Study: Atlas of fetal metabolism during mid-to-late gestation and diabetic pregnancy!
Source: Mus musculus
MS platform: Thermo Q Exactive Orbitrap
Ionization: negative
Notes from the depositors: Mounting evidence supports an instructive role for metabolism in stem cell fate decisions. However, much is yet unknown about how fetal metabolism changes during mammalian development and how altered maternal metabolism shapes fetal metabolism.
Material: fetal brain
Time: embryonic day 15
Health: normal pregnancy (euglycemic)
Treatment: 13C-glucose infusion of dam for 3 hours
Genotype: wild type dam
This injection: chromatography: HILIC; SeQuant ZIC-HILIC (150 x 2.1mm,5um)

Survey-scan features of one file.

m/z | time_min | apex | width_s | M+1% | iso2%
182.9868 | 10.28 | 6.9e4 | 30 | - | -
182.9540 | 10.28 | 6.2e4 | 140 | - | -
210.9700 | 10.28 | 6.2e4 | 20 | - | -
304.0763 | 10.28 | 4.7e4 | 14 | - | -
248.0214 | 10.28 | 4.6e4 | 26 | - | -
262.9512 | 10.28 | 4.6e4 | 10 | - | -
351.0540 | 10.28 | 4.3e4 | 13 | - | -
554.1179 | 10.28 | 4.2e4 | 13 | - | -
267.0364 | 10.28 | 4.1e4 | 16 | - | -
186.9629 | 10.28 | 3.8e4 | 23 | - | -
288.9474 | 10.28 | 3.6e4 | 23 | - | -
304.5506 | 10.28 | 2.7e4 | 20 | - | -
736.2211 | 10.28 | 2.6e4 | 13 | - | -
829.0693 | 10.28 | 2.4e4 | 23 | - | -
267.2873 | 10.28 | 2.0e4 | 13 | - | -
204.0313 | 10.28 | 1.8e4 | 16 | - | -
112.9972 | 10.28 | 1.2e4 | 52 | - | -
200.0010 | 10.28 | 1.1e4 | 146 | - | -
251.1631 | 10.28 | 9.6e3 | 44 | - | -
247.0551 | 10.34 | 1.4e5 | 20 | - | -
201.1335 | 10.34 | 9.1e4 | 27 | - | -
229.0445 | 10.34 | 3.2e4 | 17 | - | -
812.2110 | 10.34 | 2.7e4 | 14 | - | -
390.9780 | 10.34 | 2.2e4 | 17 | - | -
116.9808 | 10.34 | 2.0e4 | 30 | - | -
274.0547 | 10.34 | 1.8e4 | 17 | - | -
401.0472 | 10.40 | 1.5e5 | 13 | - | -
246.0598 | 10.40 | 1.3e5 | 20 | - | -
166.9729 | 10.40 | 1.0e5 | 17 | - | -
313.0016 | 10.40 | 6.7e4 | 36 | - | -
404.0401 | 10.40 | 5.7e4 | 20 | - | -
359.0374 | 10.40 | 4.2e4 | 10 | - | -
228.0491 | 10.40 | 2.3e4 | 13 | - | -
339.0239 | 10.40 | 2.2e4 | 14 | - | -
180.9789 | 10.40 | 1.7e4 | 27 | - | -
312.0054 | 10.40 | 1.7e4 | 33 | - | -
96.9637 | 10.40 | 1.3e4 | 48 | - | -
288.9849 | 10.45 | 1.9e5 | 24 | 21 | -
252.9127 | 10.45 | 1.8e5 | 17 | - | -
344.0264 | 10.45 | 1.7e5 | 14 | - | -
298.0243 | 10.45 | 1.4e5 | 14 | - | -
264.9405 | 10.45 | 1.2e5 | 14 | - | -
216.9165 | 10.45 | 1.1e5 | 24 | - | -
308.0454 | 10.45 | 1.1e5 | 20 | - | -
196.9296 | 10.45 | 9.0e4 | 14 | - | -
306.9953 | 10.45 | 6.5e4 | 14 | - | -
348.8997 | 10.45 | 6.4e4 | 17 | - | -
272.9122 | 10.45 | 6.1e4 | 17 | - | -
282.9508 | 10.45 | 5.9e4 | 14 | - | -
98.9623 | 10.45 | 5.8e4 | 17 | - | -
395.0845 | 10.45 | 5.8e4 | 20 | - | -
254.9017 | 10.45 | 5.5e4 | 17 | - | -
97.9575 | 10.45 | 5.3e4 | 17 | - | -
136.9379 | 10.45 | 4.7e4 | 20 | - | -
184.9657 | 10.45 | 4.6e4 | 20 | - | -
232.8812 | 10.45 | 4.3e4 | 17 | - | -
218.9028 | 10.45 | 3.9e4 | 14 | - | -
271.9228 | 10.45 | 3.9e4 | 17 | - | -
298.0342 | 10.45 | 3.9e4 | 17 | - | -
176.9305 | 10.45 | 3.5e4 | 14 | - | -
272.9198 | 10.45 | 3.4e4 | 14 | - | -
79.9552 | 10.45 | 3.4e4 | 24 | - | -
143.9134 | 10.45 | 3.1e4 | 14 | - | -
175.9349 | 10.45 | 2.7e4 | 14 | - | -
336.8654 | 10.45 | 2.6e4 | 14 | - | -
136.9505 | 10.45 | 2.5e4 | 17 | - | -
134.9138 | 10.45 | 2.4e4 | 17 | - | -
180.9406 | 10.45 | 2.4e4 | 14 | - | -
320.0159 | 10.45 | 2.0e4 | 14 | - | -
314.8929 | 10.45 | 1.9e4 | 20 | - | -
218.9421 | 10.45 | 1.7e4 | 20 | - | -
123.9444 | 10.45 | 1.6e4 | 30 | - | -
232.8909 | 10.45 | 1.2e4 | 37 | - | -
603.9509 | 10.45 | 1.1e4 | 14 | - | -
158.9323 | 10.51 | 7.3e4 | 20 | - | -
254.9890 | 10.51 | 3.5e4 | 20 | - | -
152.9155 | 10.51 | 3.4e4 | 20 | - | -
238.8987 | 10.51 | 3.0e4 | 20 | - | -
96.9829 | 10.51 | 2.2e4 | 132 | - | -
96.9608 | 10.51 | 2.2e4 | 24 | - | -
224.9040 | 10.51 | 1.9e4 | 17 | - | -
192.9077 | 10.51 | 1.5e4 | 20 | - | -
330.0273 | 10.51 | 1.2e4 | 14 | - | -
539.9790 | 10.57 | 5.0e4 | 13 | - | -
275.0153 | 10.57 | 4.0e4 | 24 | - | -
182.9807 | 10.57 | 2.8e4 | 24 | - | -
336.0134 | 10.57 | 2.5e4 | 17 | - | -
230.9615 | 10.57 | 1.2e4 | 31 | - | -
463.9814 | 10.62 | 5.1e4 | 27 | 29 | -
362.0478 | 10.62 | 4.6e4 | 21 | - | -
602.9004 | 10.62 | 3.7e4 | 24 | - | -
220.5025 | 10.62 | 3.5e4 | 21 | - | -
586.0556 | 10.62 | 2.6e4 | 14 | - | -
520.9022 | 10.62 | 2.6e4 | 24 | - | -
290.9918 | 10.62 | 2.5e4 | 14 | - | -
265.4651 | 10.62 | 2.5e4 | 17 | - | -
545.1122 | 10.62 | 2.2e4 | 21 | - | -
158.9227 | 10.62 | 1.3e4 | 31 | - | -
169.0849 | 10.62 | 1.3e4 | 109 | - | -
392.9001 | 10.62 | 1.2e4 | 21 | - | -
130.0205 | 10.68 | 2.0e5 | 17 | - | -
402.9915 | 10.68 | 1.2e5 | 27 | 11 | -
85.0275 | 10.68 | 1.1e5 | 31 | - | -
176.0172 | 10.68 | 1.0e5 | 17 | - | -
372.9675 | 10.68 | 8.9e4 | 24 | 35 | 29
463.9956 | 10.68 | 7.5e4 | 27 | 11 | -
293.9949 | 10.68 | 7.0e4 | 24 | - | -
191.0293 | 10.68 | 6.2e4 | 24 | - | -
252.9577 | 10.68 | 6.0e4 | 21 | - | -
526.9059 | 10.68 | 5.9e4 | 27 | 26 | -
191.0527 | 10.68 | 4.3e4 | 20 | - | -
191.0878 | 10.68 | 3.8e4 | 28 | - | -
86.0309 | 10.68 | 3.3e4 | 21 | - | -
290.9653 | 10.68 | 3.0e4 | 17 | - | -
180.5194 | 10.68 | 2.9e4 | 17 | - | -
624.8828 | 10.68 | 2.6e4 | 24 | - | -
473.4698 | 10.68 | 2.5e4 | 14 | - | -
191.0317 | 10.68 | 2.5e4 | 41 | - | -
493.9416 | 10.68 | 2.4e4 | 14 | - | -
522.9366 | 10.68 | 2.4e4 | 24 | - | -
114.0173 | 10.68 | 2.1e4 | 83 | - | -
273.4626 | 10.68 | 1.3e4 | 17 | - | -
308.9757 | 10.68 | 1.3e4 | 34 | - | -
169.1210 | 10.68 | 1.1e4 | 41 | - | -
212.9870 | 10.74 | 1.6e5 | 24 | - | -
604.0649 | 10.74 | 1.6e5 | 17 | 40 | 25
230.9975 | 10.74 | 1.6e5 | 27 | 27 | 22
87.0067 | 10.74 | 1.2e5 | 34 | - | -
113.0134 | 10.74 | 1.0e5 | 27 | - | -
213.9906 | 10.74 | 4.5e4 | 20 | - | -
214.9936 | 10.74 | 3.5e4 | 20 | - | -
234.9815 | 10.74 | 3.5e4 | 28 | - | -
310.9647 | 10.74 | 3.5e4 | 24 | - | -
177.0208 | 10.74 | 3.3e4 | 17 | - | -
607.0747 | 10.74 | 3.2e4 | 20 | 54 | -
217.0134 | 10.74 | 3.1e4 | 17 | - | -
88.0100 | 10.74 | 2.9e4 | 27 | - | -
610.0847 | 10.74 | 2.9e4 | 17 | - | -
215.0067 | 10.74 | 2.6e4 | 31 | - | -
301.5290 | 10.74 | 2.3e4 | 17 | - | -
371.9714 | 10.74 | 2.0e4 | 21 | - | -
214.9841 | 10.74 | 1.9e4 | 20 | - | -
561.9704 | 10.74 | 1.9e4 | 20 | - | -
323.0259 | 10.74 | 1.8e4 | 31 | - | -
126.9866 | 10.74 | 1.7e4 | 28 | - | -
182.9267 | 10.74 | 1.6e4 | 58 | - | -
96.9782 | 10.74 | 1.4e4 | 72 | - | -
485.9780 | 10.74 | 1.3e4 | 20 | - | -
240.9748 | 10.74 | 1.2e4 | 17 | - | -
191.0105 | 10.79 | 1.4e5 | 24 | - | -
262.0547 | 10.79 | 1.1e5 | 20 | 13 | -
212.9994 | 10.79 | 9.6e4 | 31 | - | -
252.9796 | 10.79 | 4.3e4 | 28 | 27 | -
310.9760 | 10.79 | 3.7e4 | 28 | - | -
190.9934 | 10.79 | 2.9e4 | 34 | - | -
366.0233 | 10.79 | 2.7e4 | 17 | - | -
214.0027 | 10.79 | 2.6e4 | 34 | - | -
190.9488 | 10.79 | 2.5e4 | 28 | - | -
191.0385 | 10.79 | 2.5e4 | 28 | - | -
332.9458 | 10.79 | 2.1e4 | 17 | - | -
332.9576 | 10.79 | 1.7e4 | 24 | - | -
602.9163 | 10.79 | 1.4e4 | 17 | - | -
228.9733 | 10.79 | 1.3e4 | 24 | - | -
626.0467 | 10.79 | 1.3e4 | 14 | - | -
548.8892 | 10.79 | 1.0e4 | 20 | - | -
264.1584 | 10.79 | 9.5e3 | 93 | - | -
167.0516 | 10.79 | 9.3e3 | 58 | - | -
78.9572 | 10.85 | 1.2e5 | 80 | - | -
300.9479 | 10.85 | 2.2e4 | 27 | - | -
246.9750 | 10.85 | 1.8e4 | 34 | - | -
198.9155 | 10.85 | 1.5e4 | 110 | - | -
154.9633 | 10.85 | 1.5e4 | 28 | - | -
96.9907 | 10.85 | 1.0e4 | 93 | - | -
205.0330 | 10.91 | 6.1e4 | 20 | - | -
345.0060 | 10.91 | 3.8e4 | 27 | - | -
264.0162 | 10.91 | 3.6e4 | 38 | - | -
404.1279 | 10.91 | 3.4e4 | 17 | - | -
180.9501 | 10.91 | 2.3e4 | 124 | - | -
158.0258 | 10.91 | 2.2e4 | 24 | - | -
185.1163 | 10.91 | 1.2e4 | 27 | - | -
342.9989 | 10.91 | 1.1e4 | 14 | - | -
338.9858 | 10.96 | 2.2e5 | 34 | 19 | 14
251.4676 | 10.96 | 1.3e5 | 27 | 19 | -
503.9410 | 10.96 | 8.3e4 | 24 | - | -
118.9495 | 10.96 | 7.9e4 | 124 | - | -
175.0226 | 10.96 | 7.7e4 | 27 | - | -
260.4730 | 10.96 | 2.9e4 | 24 | - | -
184.9306 | 10.96 | 2.9e4 | 34 | - | -
264.9731 | 10.96 | 2.7e4 | 27 | - | -
152.9248 | 10.96 | 2.7e4 | 127 | - | -
341.9958 | 10.96 | 2.6e4 | 31 | - | -
244.0442 | 10.96 | 2.3e4 | 24 | - | -
238.9082 | 10.96 | 1.9e4 | 93 | - | -
220.0261 | 10.96 | 1.4e4 | 31 | - | -
182.9353 | 11.02 | 8.4e4 | 103 | - | -
182.9865 | 11.02 | 7.3e4 | 20 | - | -
191.0486 | 11.02 | 5.2e4 | 27 | - | -
249.1428 | 11.02 | 4.4e4 | 21 | - | -
525.0146 | 11.02 | 3.4e4 | 21 | - | -
128.0696 | 11.02 | 3.3e4 | 31 | - | -
